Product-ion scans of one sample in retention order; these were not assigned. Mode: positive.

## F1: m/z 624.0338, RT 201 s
267.9393|1% 287.0529|1% 289.9416|2%
290.9260|1% 331.9518|3% 351.9596|2%
393.9706|3% 413.9763|3% 415.9705|3%
455.9862|3% 475.9893|3% 477.9879|5%
540.0051|12% 541.0037|2% 558.0179|4%
622.0297|100% 624.0348|3%

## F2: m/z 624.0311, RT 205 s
289.9436|2% 331.9526|2% 336.9470|1%
351.9570|2% 352.9463|2% 373.9597|2%
393.9676|5% 413.9747|2% 415.9685|4%
455.9847|3% 475.9915|2% 477.9896|7%
540.0062|16% 541.0092|2% 558.0145|5%
559.0231|1% 622.0291|100% 624.0316|2%

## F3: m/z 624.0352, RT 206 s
289.9437|2% 290.9269|1% 311.9483|1%
329.9555|2% 331.9500|3% 351.9598|3%
393.9695|5% 413.9751|3% 414.9590|1%
415.9742|2% 455.9850|3% 457.9819|1%
475.9903|4% 477.9884|6% 540.0048|15%
558.0125|6% 622.0288|100% 624.0342|2%

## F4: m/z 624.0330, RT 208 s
289.9432|2% 329.9572|1% 331.9533|3%
351.9577|2% 373.9608|2% 393.9700|4%
395.9645|2% 413.9753|3% 415.9720|4%
455.9854|3% 457.9861|2% 475.9931|4%
477.9876|6% 540.0051|18% 541.0069|2%
558.0137|7% 622.0289|100% 624.0318|4%

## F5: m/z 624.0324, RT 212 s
289.0506|2% 289.9402|2% 290.9322|1%
311.9456|1% 329.9557|1% 331.9533|1%
353.9509|1% 393.9688|2% 413.9738|2%
415.9713|2% 455.9841|2% 475.9915|4%
477.9885|7% 540.0034|13% 541.0099|2%
558.0159|5% 622.0283|100% 624.0352|3%

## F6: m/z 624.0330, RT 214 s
311.9464|1% 331.9516|2% 349.9655|1%
351.9586|2% 393.9674|4% 413.9786|3%
414.9704|1% 415.9724|3% 455.9918|2%
457.9810|1% 475.9909|4% 477.9880|7%
478.9839|1% 540.0040|14% 541.0082|2%
558.0165|4% 622.0295|100% 624.0330|3%

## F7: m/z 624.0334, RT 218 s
289.9411|2% 309.9516|2% 331.9514|3%
351.9651|1% 353.9524|2% 393.9730|5%
413.9750|3% 415.9722|2% 455.9860|3%
475.9933|3% 477.9884|7% 478.9864|2%
540.0047|18% 541.0111|3% 558.0149|5%
559.0193|2% 622.0285|100% 624.0312|4%

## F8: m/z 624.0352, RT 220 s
269.9357|1% 289.9423|1% 291.9379|1%
329.9552|2% 331.9527|2% 393.9663|3%
413.9744|3% 415.9715|2% 455.9845|3%
475.9905|4% 477.9885|5% 478.9883|1%
520.0027|1% 540.0052|15% 541.0058|3%
558.0176|5% 622.0284|100% 624.0297|3%

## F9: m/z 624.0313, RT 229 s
269.9387|1% 289.9428|1% 291.9391|2%
331.9538|3% 353.9550|2% 373.9623|2%
393.9686|4% 413.9745|3% 415.9704|3%
455.9848|3% 457.9825|1% 475.9918|3%
477.9860|6% 540.0046|14% 541.0077|2%
558.0143|5% 622.0287|100% 624.0328|3%

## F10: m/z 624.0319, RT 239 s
269.9368|1% 287.9485|1% 289.9429|1%
331.9518|3% 351.9578|2% 353.9519|2%
373.9669|1% 393.9698|3% 413.9727|3%
415.9695|2% 455.9882|3% 475.9910|4%
477.9886|6% 540.0057|15% 541.0079|2%
558.0146|6% 622.0291|100% 624.0364|1%

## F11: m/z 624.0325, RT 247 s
287.9448|2% 290.9291|2% 331.9548|3%
333.9483|1% 351.9595|3% 353.9543|2%
373.9643|2% 393.9701|5% 413.9765|5%
415.9722|2% 455.9826|5% 457.9823|2%
475.9946|4% 477.9895|9% 540.0046|17%
558.0144|4% 622.0300|100% 624.0341|4%

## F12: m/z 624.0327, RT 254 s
247.9283|1% 248.9762|2% 331.9545|2%
351.9590|2% 353.9549|1% 393.9709|3%
413.9760|4% 415.9716|3% 455.9881|3%
457.9841|1% 475.9941|4% 477.9894|6%
478.9820|1% 540.0058|14% 541.0065|2%
558.0143|5% 622.0290|100% 624.0372|3%

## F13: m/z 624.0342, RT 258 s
287.9453|2% 289.9424|2% 331.9523|3%
333.9486|1% 351.9579|2% 393.9681|6%
411.9718|1% 413.9781|3% 415.9716|3%
455.9866|5% 475.9938|4% 477.9884|7%
478.9827|1% 540.0066|16% 541.0003|2%
558.0134|7% 622.0296|100% 624.0325|3%

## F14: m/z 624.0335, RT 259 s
269.9374|2% 287.9431|2% 292.9217|1%
331.9514|2% 333.9512|2% 351.9585|1%
393.9686|4% 395.9682|1% 413.9717|3%
415.9699|2% 455.9846|5% 475.9934|4%
477.9887|7% 540.0053|16% 541.0090|4%
558.0129|6% 622.0297|100% 624.0378|2%

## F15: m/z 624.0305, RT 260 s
125.9908|1% 228.9727|1% 269.9357|2%
311.9480|1% 331.9530|3% 353.9532|1%
393.9692|3% 413.9747|3% 415.9714|2%
455.9847|4% 475.9902|4% 477.9893|4%
478.9871|2% 540.0030|13% 541.0058|2%
558.0160|3% 622.0279|100% 624.0334|2%

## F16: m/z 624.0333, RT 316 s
125.9897|1% 269.9334|2% 331.9539|3%
351.9592|2% 373.9596|1% 393.9722|4%
413.9745|4% 415.9716|3% 455.9856|4%
475.9927|4% 477.9860|6% 478.9867|1%
540.0055|15% 541.0087|2% 558.0136|5%
559.0157|1% 622.0287|100% 624.0350|4%

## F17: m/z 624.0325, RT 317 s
274.9319|1% 289.9414|1% 291.9341|1%
331.9538|1% 349.9625|1% 351.9584|2%
393.9688|5% 413.9771|3% 415.9719|3%
455.9877|3% 475.9899|3% 477.9879|7%
478.9899|1% 540.0050|11% 541.0070|2%
558.0148|5% 622.0289|100% 624.0314|3%

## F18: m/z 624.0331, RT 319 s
289.9415|2% 309.9478|2% 329.9544|2%
331.9528|2% 351.9613|2% 393.9700|4%
413.9761|1% 415.9731|2% 455.9854|4%
457.9859|2% 475.9909|5% 477.9880|5%
540.0054|18% 558.0164|4% 559.0137|2%
602.0170|2% 622.0287|100% 624.0280|3%

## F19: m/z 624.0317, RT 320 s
232.9194|1% 274.9293|1% 291.9365|2%
329.9577|3% 331.9526|2% 333.9496|1%
351.9563|2% 373.9611|2% 393.9709|3%
413.9767|3% 415.9722|2% 455.9893|3%
475.9925|4% 477.9862|6% 540.0046|15%
558.0161|5% 622.0298|100% 624.0270|2%

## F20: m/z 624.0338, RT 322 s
269.9366|2% 289.9388|2% 291.9398|2%
292.9241|2% 329.9589|1% 331.9558|2%
393.9722|5% 413.9768|3% 415.9731|3%
455.9821|4% 457.9812|2% 475.9928|4%
477.9873|8% 540.0049|12% 541.0059|3%
558.0109|8% 622.0293|100% 624.0327|2%

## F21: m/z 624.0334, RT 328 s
125.9926|1% 204.9723|1% 274.9297|1%
289.9401|2% 331.9510|2% 351.9532|2%
393.9683|5% 413.9753|2% 415.9717|2%
416.9583|2% 455.9841|3% 475.9939|5%
477.9883|5% 540.0046|15% 541.0099|2%
558.0186|4% 622.0280|100% 624.0307|4%

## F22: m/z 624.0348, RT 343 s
269.9373|1% 290.9238|2% 309.9522|2%
329.9600|2% 331.9528|2% 333.9523|1%
351.9567|4% 393.9725|3% 413.9717|4%
415.9664|3% 455.9843|4% 475.9953|5%
477.9899|9% 540.0046|17% 541.0085|2%
558.0150|4% 622.0281|100% 624.0305|2%

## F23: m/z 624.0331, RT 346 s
287.9411|1% 289.9396|1% 291.9385|1%
331.9528|3% 351.9565|2% 393.9669|5%
411.9852|1% 413.9789|3% 415.9727|2%
455.9861|2% 475.9926|4% 477.9898|7%
478.9854|1% 540.0033|16% 541.0034|2%
558.0140|6% 622.0292|100% 624.0309|3%

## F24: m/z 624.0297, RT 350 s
248.9139|2% 269.9333|3% 287.9470|2%
309.9485|2% 329.9496|2% 331.9520|3%
353.9503|2% 393.9698|8% 413.9725|3%
415.9734|2% 455.9843|3% 457.9820|2%
475.9924|4% 477.9873|6% 540.0054|20%
558.0158|6% 622.0288|100% 624.0328|2%

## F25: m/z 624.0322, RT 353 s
289.9414|2% 311.9529|1% 331.9514|3%
351.9591|2% 371.9694|1% 391.9788|2%
393.9704|5% 413.9771|2% 415.9699|1%
416.9595|1% 455.9872|4% 475.9950|3%
477.9872|8% 540.0038|16% 541.0067|2%
558.0185|4% 622.0284|100% 624.0356|3%

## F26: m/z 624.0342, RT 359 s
289.9458|1% 329.9557|2% 331.9535|2%
333.9490|1% 351.9578|2% 371.9703|2%
393.9725|4% 413.9734|3% 415.9668|3%
455.9868|4% 457.9776|2% 475.9911|5%
477.9879|6% 540.0043|16% 541.0077|2%
558.0159|8% 622.0287|100% 624.0364|2%

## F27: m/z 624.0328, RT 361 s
186.9627|1% 287.9464|2% 289.9431|1%
311.9443|2% 331.9504|2% 351.9608|2%
373.9672|1% 393.9674|4% 413.9754|2%
415.9645|2% 455.9839|3% 475.9901|2%
477.9902|6% 540.0065|10% 541.0049|3%
558.0134|5% 622.0288|100% 624.0298|2%

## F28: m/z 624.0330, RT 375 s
245.9374|2% 309.9551|2% 311.9441|2%
331.9497|5% 333.9463|2% 351.9583|2%
393.9662|5% 395.9611|2% 413.9729|2%
455.9868|4% 475.9919|6% 477.9879|6%
540.0045|14% 541.0026|2% 558.0153|3%
559.0288|2% 622.0300|100% 624.0364|3%

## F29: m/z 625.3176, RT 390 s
125.9893|5% 331.9512|6% 393.9724|7%
413.9723|4% 415.9712|6% 416.9731|5%
475.9934|9% 477.0020|4% 477.9877|9%
540.0079|15% 558.0180|10% 622.0273|100%
623.0298|29% 625.3145|7%

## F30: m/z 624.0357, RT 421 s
168.0000|2% 289.9398|2% 290.9246|1%
291.9355|1% 331.9568|2% 351.9574|3%
393.9682|4% 413.9792|2% 415.9761|2%
455.9872|3% 475.9941|3% 477.9892|6%
540.0036|16% 541.0072|3% 558.0142|5%
559.0226|1% 622.0289|100% 624.0355|3%

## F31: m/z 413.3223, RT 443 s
102.0529|6% 172.0613|12% 413.3228|100%

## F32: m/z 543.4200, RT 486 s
139.0760|5% 156.0654|12% 167.0688|6%
183.0647|5% 185.0796|7% 258.1297|5%
370.2576|7% 371.2565|10% 482.3827|11%
543.4211|100%

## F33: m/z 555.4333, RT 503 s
162.1259|7% 163.1136|7% 181.1241|15%
190.1226|14% 208.1314|10% 234.1115|14%
236.1268|100% 237.1299|14% 252.1227|13%
254.1380|25% 255.1375|10% 303.1555|13%
366.2621|5% 391.2787|41% 392.2845|13%
498.3517|6%

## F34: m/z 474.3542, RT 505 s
169.0830|2% 250.1033|2% 362.2279|20%
363.2299|3% 471.3676|4% 474.3546|100%

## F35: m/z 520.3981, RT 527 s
149.0966|4% 163.1119|6% 190.1212|10%
191.1060|19% 192.1099|3% 208.1321|5%
209.1161|6% 232.1305|12% 250.1421|100%
251.1474|17% 278.1380|25% 279.1400|3%
296.1473|15% 297.1530|4% 362.2665|4%
408.2729|14% 409.2780|4% 520.3997|71%

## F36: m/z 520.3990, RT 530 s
149.0954|6% 163.1102|3% 181.1229|2%
190.1210|8% 191.1059|20% 192.1090|3%
209.1167|8% 219.0983|2% 232.1321|11%
250.1431|100% 251.1462|15% 278.1374|20%
279.1408|3% 296.1475|15% 297.1524|3%
408.2732|11% 409.2774|4% 520.3986|48%

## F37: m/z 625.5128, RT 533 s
264.1189|6% 393.9661|4% 455.9889|6%
475.9942|7% 477.9862|8% 478.9910|3%
540.0057|15% 541.0065|6% 558.0164|8%
622.0278|100% 622.4627|4% 623.0298|50%
623.4725|6%

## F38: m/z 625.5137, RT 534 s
264.1236|8% 269.9396|5% 331.9506|8%
393.9717|6% 455.9897|6% 475.9964|7%
477.9893|5% 540.0031|22% 541.0084|7%
558.0191|6% 622.0281|100% 622.4678|5%
623.0305|45%

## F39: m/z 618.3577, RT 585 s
219.1741|99% 352.9397|40% 393.9668|57%
475.9917|58% 477.9846|43% 540.0056|100%
558.0333|36%

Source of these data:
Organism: Capsicum annuum
MS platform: maXis
Study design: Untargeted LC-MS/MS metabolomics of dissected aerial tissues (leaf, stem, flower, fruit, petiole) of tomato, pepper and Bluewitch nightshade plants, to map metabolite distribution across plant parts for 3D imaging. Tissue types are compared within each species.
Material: stem
Method: maXis QTOF, C18, positive mode
Data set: 3D Nightshade MaXis
Tags: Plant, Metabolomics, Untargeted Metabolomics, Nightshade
